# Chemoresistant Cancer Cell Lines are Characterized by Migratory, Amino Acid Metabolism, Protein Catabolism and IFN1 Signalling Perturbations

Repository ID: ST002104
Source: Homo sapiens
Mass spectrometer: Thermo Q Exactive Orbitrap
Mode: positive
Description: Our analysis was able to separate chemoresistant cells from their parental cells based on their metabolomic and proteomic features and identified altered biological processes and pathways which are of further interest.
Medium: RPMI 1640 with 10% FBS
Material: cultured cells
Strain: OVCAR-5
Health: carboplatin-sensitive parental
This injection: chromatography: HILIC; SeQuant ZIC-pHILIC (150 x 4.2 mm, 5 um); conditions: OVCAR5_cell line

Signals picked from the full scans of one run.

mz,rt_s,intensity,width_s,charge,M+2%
95.0605,764,1.2e6,66,-,-
186.1240,765,6.3e5,18,-,-
178.1227,765,5.8e5,7,-,-
121.9581,766,9.0e5,16,-,-
130.1591,766,6.7e5,41,-,-
340.8816,766,6.5e5,5,-,-
244.1292,766,9.4e5,10,-,-
308.0910,766,7.8e5,70,-,-
144.9667,767,1.6e6,22,-,-
124.0869,767,9.5e5,43,-,-
112.0870,768,2.9e6,73,-,-
393.1686,768,1.8e6,11,-,-
344.0908,768,1.2e6,13,-,-
697.5388,768,1.1e6,41,-,-
175.1191,768,8.6e5,15,-,-
149.0231,768,8.2e5,30,-,-
144.9587,768,8.1e5,13,-,-
212.1286,768,8.0e5,7,-,-
153.0758,768,7.5e5,11,-,-
163.0535,768,7.4e5,38,-,-
178.0861,768,6.3e5,36,-,-
204.0632,769,1.1e6,13,-,-
212.0741,769,1.1e6,15,-,-
145.0266,769,1.1e6,20,-,-
274.0919,769,8.7e5,7,-,-
174.0852,769,7.5e5,20,-,-
416.7789,769,6.1e5,51,-,-
371.1129,770,1.1e6,16,-,-
144.9380,770,9.8e5,20,-,-
104.9590,770,7.3e5,21,-,-
506.7077,770,6.6e5,45,-,-
349.7665,770,5.9e5,31,-,-
147.0441,771,1.4e6,15,-,-
145.0048,771,1.3e6,9,-,-
332.0087,771,9.1e5,8,-,-
391.2838,771,7.0e5,65,-,-
322.8673,771,6.2e5,7,-,-
119.0493,772,1.8e6,14,-,-
226.0450,772,1.7e6,16,-,-
385.1286,772,1.6e6,15,-,-
